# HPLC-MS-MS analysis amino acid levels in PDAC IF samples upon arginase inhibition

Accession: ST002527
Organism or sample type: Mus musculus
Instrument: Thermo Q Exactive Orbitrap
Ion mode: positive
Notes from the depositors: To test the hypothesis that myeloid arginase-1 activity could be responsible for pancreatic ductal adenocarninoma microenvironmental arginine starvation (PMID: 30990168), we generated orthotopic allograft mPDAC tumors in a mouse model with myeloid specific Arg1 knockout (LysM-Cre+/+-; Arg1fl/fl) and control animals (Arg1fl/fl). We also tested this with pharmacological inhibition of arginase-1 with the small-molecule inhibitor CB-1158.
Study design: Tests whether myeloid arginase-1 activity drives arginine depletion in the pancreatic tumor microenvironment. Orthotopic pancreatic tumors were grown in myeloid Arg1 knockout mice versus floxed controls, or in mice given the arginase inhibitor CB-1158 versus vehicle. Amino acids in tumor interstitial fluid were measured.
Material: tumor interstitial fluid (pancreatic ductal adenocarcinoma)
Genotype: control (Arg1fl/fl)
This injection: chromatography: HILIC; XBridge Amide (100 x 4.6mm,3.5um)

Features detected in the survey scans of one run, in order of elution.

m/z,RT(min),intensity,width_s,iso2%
214.6467,11.90,4.0e4,27,-
123.0884,11.90,3.8e4,27,-
375.0977,11.90,3.7e4,31,-
268.1628,11.90,3.5e4,19,-
93.0991,11.90,3.3e4,28,-
112.0617,11.90,2.9e4,22,-
139.3379,11.92,9.2e4,18,-
140.8846,11.92,9.2e4,13,-
163.1109,11.92,7.4e4,25,-
141.1118,11.92,6.6e4,28,-
294.2271,11.92,5.2e4,22,-
377.1012,11.92,5.0e4,25,-
463.2603,11.92,3.5e4,19,-
129.0546,11.92,3.3e4,72,-
122.7157,11.92,3.3e4,13,-
140.1543,11.95,4.3e4,21,-
247.1778,11.95,4.1e4,18,-
301.1688,11.95,3.8e4,21,-
485.3070,11.95,3.7e4,18,-
416.3722,11.95,3.4e4,32,-
138.1159,11.95,3.3e4,27,-
140.1644,11.97,1.1e5,15,-
324.2270,11.97,3.1e4,15,-
87.0997,11.97,2.6e4,9,-
260.1966,12.00,6.7e5,21,-
147.1062,12.00,1.4e5,13,-
133.1332,12.00,1.1e5,21,-
368.1921,12.00,6.3e4,16,-
122.1034,12.00,4.7e4,28,-
101.1072,12.00,4.0e4,25,-
174.1233,12.00,2.9e4,19,-
185.1181,12.02,2.2e5,12,-
137.1163,12.02,8.4e4,36,-
155.1331,12.02,5.8e4,6,-
140.1360,12.02,3.3e4,25,-
139.1229,12.02,2.9e4,16,-
286.2131,12.05,1.4e5,21,-
243.1578,12.05,3.1e4,13,-
93.0650,12.05,2.9e4,77,-
173.0921,12.05,2.6e4,37,-
261.1999,12.07,9.4e4,18,-
167.1033,12.07,7.6e4,22,-
179.1282,12.07,5.7e4,21,-
186.1333,12.07,4.6e4,28,-
183.1202,12.07,3.1e4,27,-
320.0784,12.07,2.8e4,33,-
151.0861,12.07,2.7e4,9,-
115.0865,12.10,7.3e5,11,-
175.1188,12.10,7.0e5,24,-
154.1234,12.10,6.2e5,27,-
184.1299,12.10,3.7e5,30,-
223.0827,12.10,2.8e5,33,-
148.1097,12.10,1.6e5,27,-
154.1297,12.10,1.3e5,25,-
191.0764,12.10,1.3e5,24,-
187.1311,12.10,1.1e5,21,-
211.2729,12.10,1.1e5,70,-
136.1000,12.10,9.0e4,24,-
419.3148,12.10,8.4e4,192,-
169.0942,12.10,7.2e4,22,-
330.1774,12.10,6.7e4,24,-
215.0644,12.10,5.9e4,25,-
324.1582,12.10,5.6e4,103,-
91.0834,12.10,5.5e4,34,-
228.2319,12.10,5.2e4,163,-
199.0907,12.10,5.1e4,24,-
122.0717,12.10,4.3e4,17,-
223.0241,12.10,4.2e4,21,-
286.1069,12.10,4.1e4,22,-
120.0806,12.10,4.0e4,21,-
338.1919,12.10,3.6e4,12,-
255.0577,12.10,3.6e4,43,-
129.0678,12.10,3.0e4,144,-
140.1026,12.12,5.1e5,24,-
253.0947,12.12,4.5e4,15,-
158.9961,12.12,3.3e4,44,-
368.1326,12.12,3.0e4,25,-
147.1204,12.15,5.9e4,18,-
189.1679,12.15,5.2e4,15,-
190.1562,12.17,4.3e4,22,-
185.1411,12.17,4.3e4,18,-
157.1309,12.17,3.6e4,18,-
207.1088,12.20,3.2e5,34,-
147.1070,12.20,1.4e5,24,-
207.0504,12.20,1.3e5,25,-
245.0805,12.20,9.6e4,30,-
185.1381,12.20,8.1e4,34,-
155.1337,12.20,6.2e4,16,-
245.0648,12.20,5.3e4,30,-
162.1256,12.20,2.9e4,18,-
126.0911,12.20,2.8e4,27,-
132.0907,12.20,2.7e4,14,-
147.1226,12.20,2.6e4,14,-
84.0807,12.22,4.9e5,22,-
185.1338,12.22,1.7e5,9,-
177.1090,12.22,3.9e4,25,-
130.0811,12.22,3.8e4,33,-
144.1379,12.22,2.7e4,21,-
90.0945,12.25,1.4e5,37,-
138.0486,12.25,3.0e4,116,-
